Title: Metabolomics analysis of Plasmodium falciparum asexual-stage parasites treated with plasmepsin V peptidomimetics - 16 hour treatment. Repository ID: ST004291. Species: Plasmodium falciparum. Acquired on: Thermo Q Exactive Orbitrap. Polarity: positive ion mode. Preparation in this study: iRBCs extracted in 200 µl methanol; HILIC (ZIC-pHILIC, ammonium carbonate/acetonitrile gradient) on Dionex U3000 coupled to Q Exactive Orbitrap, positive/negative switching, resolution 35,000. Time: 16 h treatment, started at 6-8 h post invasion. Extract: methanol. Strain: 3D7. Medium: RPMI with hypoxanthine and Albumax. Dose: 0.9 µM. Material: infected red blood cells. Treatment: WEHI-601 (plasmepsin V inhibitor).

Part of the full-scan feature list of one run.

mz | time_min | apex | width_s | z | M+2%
486.836 | 7.76 | 9.7e4 | 107 | - | -
269.160 | 7.76 | 8.7e4 | 14 | - | -
501.164 | 7.76 | 5.5e4 | 7 | - | -
204.087 | 7.76 | 5.1e4 | 8 | - | -
656.929 | 7.76 | 5.0e4 | 12 | - | -
780.799 | 7.76 | 4.8e4 | 8 | - | -
402.882 | 7.77 | 2.9e5 | 114 | - | -
455.159 | 7.77 | 8.5e4 | 12 | - | -
990.754 | 7.77 | 7.7e4 | 63 | - | -
124.039 | 7.77 | 7.5e4 | 9 | - | -
734.566 | 7.77 | 5.6e4 | 9 | - | -
231.185 | 7.77 | 4.8e4 | 6 | - | -
717.830 | 7.77 | 4.8e4 | 11 | - | -
340.425 | 7.77 | 4.2e4 | 6 | - | -
235.921 | 7.79 | 6.1e4 | 8 | - | -
696.818 | 7.79 | 5.2e4 | 7 | - | -
698.791 | 7.79 | 5.1e4 | 6 | - | -
354.630 | 7.79 | 4.5e4 | 4 | - | -
252.928 | 7.80 | 3.3e5 | 107 | - | -
778.828 | 7.80 | 1.6e5 | 119 | - | -
365.206 | 7.80 | 4.1e4 | 24 | - | -
144.982 | 7.82 | 3.1e5 | 126 | - | -
304.299 | 7.82 | 1.2e5 | 22 | - | -
195.122 | 7.82 | 9.3e4 | 10 | - | -
405.198 | 7.82 | 9.0e4 | 42 | - | -
927.784 | 7.82 | 3.8e4 | 9 | - | -
387.248 | 7.82 | 3.8e4 | 20 | - | -
358.892 | 7.83 | 1.3e5 | 83 | - | -
382.178 | 7.83 | 8.0e4 | 10 | - | -
114.091 | 7.83 | 7.6e4 | 41 | - | -
1063.747 | 7.83 | 6.7e4 | 9 | - | -
1105.737 | 7.83 | 6.0e4 | 17 | - | -
1147.722 | 7.83 | 4.7e4 | 9 | - | -
885.794 | 7.83 | 4.7e4 | 11 | - | -
233.059 | 7.83 | 4.2e4 | 9 | - | -
218.046 | 7.83 | 3.9e4 | 12 | - | -
506.872 | 7.83 | 3.8e4 | 8 | - | -
471.155 | 7.83 | 3.8e4 | 9 | - | -
230.139 | 7.83 | 3.8e4 | 38 | - | -
295.165 | 7.83 | 3.6e4 | 9 | - | -
517.865 | 7.83 | 3.5e4 | 20 | - | -
358.918 | 7.85 | 2.8e5 | 105 | - | -
152.070 | 7.85 | 1.7e5 | 9 | - | -
393.165 | 7.85 | 6.2e4 | 15 | - | -
948.765 | 7.85 | 5.3e4 | 7 | - | -
134.081 | 7.85 | 4.9e4 | 5 | - | -
623.826 | 7.85 | 4.8e4 | 8 | - | -
453.466 | 7.85 | 4.6e4 | 18 | - | -
801.310 | 7.85 | 4.6e4 | 6 | - | -
832.310 | 7.85 | 3.9e4 | 10 | - | -
129.102 | 7.85 | 3.7e4 | 18 | - | -
548.865 | 7.87 | 2.7e5 | 126 | - | -
822.792 | 7.87 | 1.3e5 | 121 | - | -
195.065 | 7.87 | 5.7e4 | 6 | - | -
784.580 | 7.87 | 4.5e4 | 10 | - | -
212.936 | 7.88 | 2.3e5 | 115 | - | -
134.060 | 7.88 | 7.1e4 | 8 | - | -
128.970 | 7.88 | 5.6e4 | 12 | - | -
592.830 | 7.88 | 5.4e4 | 16 | - | -
614.809 | 7.88 | 5.3e4 | 13 | - | -
706.339 | 7.88 | 5.0e4 | 6 | - | -
1125.745 | 7.88 | 5.0e4 | 11 | - | -
183.101 | 7.88 | 4.2e4 | 13 | - | -
132.965 | 7.88 | 4.0e4 | 10 | - | -
235.074 | 7.90 | 1.2e5 | 16 | - | -
843.727 | 7.90 | 8.3e4 | 22 | - | -
227.136 | 7.90 | 6.1e4 | 10 | - | -
257.150 | 7.90 | 4.0e4 | 30 | - | -
196.064 | 7.91 | 2.6e5 | 16 | - | -
150.055 | 7.91 | 1.1e5 | 10 | - | -
340.340 | 7.91 | 7.4e4 | 11 | - | -
128.936 | 7.91 | 5.5e4 | 14 | - | -
227.219 | 7.91 | 5.0e4 | 18 | - | -
169.069 | 7.91 | 4.8e4 | 5 | - | -
272.233 | 7.91 | 3.6e4 | 30 | - | -
499.826 | 7.91 | 3.6e4 | 13 | - | -
559.856 | 7.93 | 7.0e4 | 21 | - | -
132.102 | 7.93 | 4.2e4 | 15 | - | -
862.810 | 7.95 | 1.0e5 | 45 | - | -
340.190 | 7.95 | 8.2e4 | 15 | - | -
664.347 | 7.95 | 3.8e4 | 13 | - | -
302.899 | 7.96 | 4.7e4 | 7 | - | -
1032.752 | 7.96 | 4.1e4 | 9 | - | -
341.885 | 7.96 | 3.9e4 | 15 | - | -
464.882 | 7.98 | 2.7e5 | 107 | - | -
179.106 | 7.98 | 1.6e5 | 38 | - | -
442.901 | 7.98 | 1.5e5 | 92 | - | -
177.127 | 7.98 | 1.4e5 | 137 | - | -
300.204 | 7.98 | 1.1e5 | 12 | - | -
130.957 | 7.98 | 4.9e4 | 23 | - | -
379.147 | 7.98 | 4.4e4 | 7 | - | -
1200.713 | 7.98 | 4.2e4 | 6 | - | -
1231.709 | 7.98 | 3.9e4 | 6 | - | -
196.105 | 7.98 | 3.8e4 | 21 | - | -
884.792 | 7.99 | 2.4e5 | 130 | - | -
789.818 | 7.99 | 1.5e5 | 118 | - | -
251.164 | 7.99 | 8.3e4 | 4 | - | -
130.966 | 7.99 | 7.5e4 | 27 | - | -
199.169 | 7.99 | 5.3e4 | 15 | - | -
177.091 | 7.99 | 5.2e4 | 20 | - | -
801.682 | 7.99 | 5.2e4 | 8 | - | -
148.039 | 7.99 | 4.2e4 | 17 | - | -
173.165 | 7.99 | 3.6e4 | 16 | - | -
121.072 | 7.99 | 3.6e4 | 23 | - | -
340.718 | 7.99 | 3.4e4 | 8 | - | -
413.859 | 8.01 | 1.3e5 | 24 | - | -
188.032 | 8.01 | 4.6e4 | 7 | - | -
275.913 | 8.01 | 3.7e4 | 17 | - | -
194.067 | 8.02 | 1.3e5 | 11 | - | -
151.032 | 8.02 | 4.6e4 | 15 | - | -
749.798 | 8.02 | 4.0e4 | 7 | - | -
230.247 | 8.02 | 3.2e4 | 22 | - | -
694.846 | 8.04 | 2.0e5 | 118 | - | -
398.884 | 8.04 | 5.8e4 | 19 | - | -
145.097 | 8.04 | 5.0e4 | 11 | - | -
373.231 | 8.04 | 4.5e4 | 5 | - | -
475.873 | 8.04 | 4.4e4 | 14 | - | -
314.280 | 8.04 | 3.7e4 | 16 | - | -
676.809 | 8.06 | 8.3e4 | 15 | - | -
284.222 | 8.06 | 5.6e4 | 10 | - | -
854.290 | 8.06 | 3.4e4 | 16 | - | -
128.070 | 8.07 | 7.3e4 | 20 | - | -
760.790 | 8.07 | 4.2e4 | 29 | - | -
1053.256 | 8.07 | 4.2e4 | 9 | - | -
304.248 | 8.07 | 3.6e4 | 4 | - | -
610.864 | 8.09 | 1.9e5 | 118 | - | -
103.050 | 8.09 | 7.5e4 | 9 | - | -
928.755 | 8.09 | 4.7e4 | 13 | - | -
128.963 | 8.09 | 4.3e4 | 6 | - | -
497.306 | 8.09 | 3.6e4 | 6 | - | -
130.086 | 8.09 | 3.2e4 | 23 | - | -
842.800 | 8.10 | 1.9e5 | 116 | 1 | -
112.087 | 8.10 | 1.0e5 | 99 | - | -
208.938 | 8.10 | 6.4e4 | 28 | - | -
706.339 | 8.10 | 3.8e4 | 9 | - | -
1242.702 | 8.10 | 3.8e4 | 9 | - | -
1083.754 | 8.12 | 5.5e4 | 19 | - | -
1011.265 | 8.12 | 4.3e4 | 8 | - | -
239.089 | 8.12 | 4.1e4 | 8 | - | -
232.154 | 8.14 | 3.1e5 | 15 | 1 | -
570.847 | 8.14 | 1.8e5 | 105 | - | -
129.957 | 8.14 | 9.3e4 | 79 | - | -
361.139 | 8.14 | 9.2e4 | 15 | - | -
363.147 | 8.14 | 6.1e4 | 6 | - | -
696.818 | 8.14 | 6.1e4 | 8 | - | -
340.203 | 8.14 | 5.7e4 | 10 | - | -
969.780 | 8.14 | 4.8e4 | 4 | - | -
636.792 | 8.14 | 4.4e4 | 8 | - | -
875.771 | 8.14 | 4.0e4 | 10 | - | -
632.846 | 8.15 | 3.0e5 | 124 | - | -
393.864 | 8.15 | 6.8e4 | 32 | - | -
340.327 | 8.15 | 6.4e4 | 10 | - | -
948.765 | 8.15 | 5.8e4 | 17 | - | -
453.447 | 8.15 | 4.5e4 | 8 | - | -
738.810 | 8.17 | 1.3e5 | 73 | - | -
244.081 | 8.17 | 6.3e4 | 10 | - | -
128.942 | 8.17 | 4.4e4 | 5 | - | -
209.154 | 8.17 | 4.0e4 | 6 | - | -
508.846 | 8.18 | 1.0e5 | 91 | - | -
592.799 | 8.18 | 6.5e4 | 12 | - | -
527.886 | 8.18 | 5.6e4 | 4 | - | -
128.971 | 8.18 | 4.7e4 | 7 | - | -
495.882 | 8.18 | 4.1e4 | 11 | - | -
539.846 | 8.20 | 5.6e4 | 7 | - | -
1095.745 | 8.20 | 4.6e4 | 11 | - | -
117.057 | 8.20 | 4.1e4 | 9 | - | -
263.138 | 8.21 | 3.3e5 | 22 | 1 | -
114.055 | 8.21 | 1.5e5 | 19 | - | -
831.810 | 8.21 | 1.5e5 | 110 | - | -
621.855 | 8.21 | 1.3e5 | 56 | - | -
999.774 | 8.21 | 9.3e4 | 68 | - | -
383.216 | 8.21 | 8.9e4 | 42 | - | -
1105.735 | 8.21 | 6.3e4 | 14 | - | -
581.836 | 8.21 | 5.9e4 | 9 | - | -
130.065 | 8.21 | 5.6e4 | 11 | - | -
162.040 | 8.21 | 5.2e4 | 9 | - | -
146.081 | 8.21 | 5.0e4 | 8 | - | -
247.109 | 8.21 | 4.5e4 | 9 | - | -
1053.760 | 8.21 | 4.1e4 | 14 | - | -
1136.739 | 8.23 | 1.3e5 | 24 | - | -
247.170 | 8.23 | 6.5e4 | 7 | - | -
235.921 | 8.23 | 4.7e4 | 10 | - | -
207.124 | 8.23 | 4.6e4 | 5 | - | -
144.081 | 8.25 | 1.5e5 | 9 | - | -
946.792 | 8.25 | 1.0e5 | 70 | - | -
1114.755 | 8.25 | 5.6e4 | 54 | - | -
302.565 | 8.25 | 4.5e4 | 10 | - | -
717.830 | 8.25 | 4.1e4 | 5 | - | -
747.829 | 8.26 | 1.5e5 | 40 | - | -
118.065 | 8.26 | 9.5e4 | 13 | - | -
277.730 | 8.26 | 4.0e4 | 18 | - | -
938.271 | 8.26 | 3.6e4 | 7 | - | -
146.060 | 8.28 | 9.3e4 | 10 | - | -
269.126 | 8.28 | 9.3e4 | 14 | - | -
170.060 | 8.28 | 5.8e4 | 9 | - | -
143.073 | 8.28 | 4.7e4 | 8 | - | -
124.087 | 8.28 | 4.4e4 | 8 | - | -
716.828 | 8.29 | 3.0e5 | 130 | - | -
915.792 | 8.29 | 1.2e5 | 28 | - | -
1189.719 | 8.29 | 6.3e4 | 11 | - | -
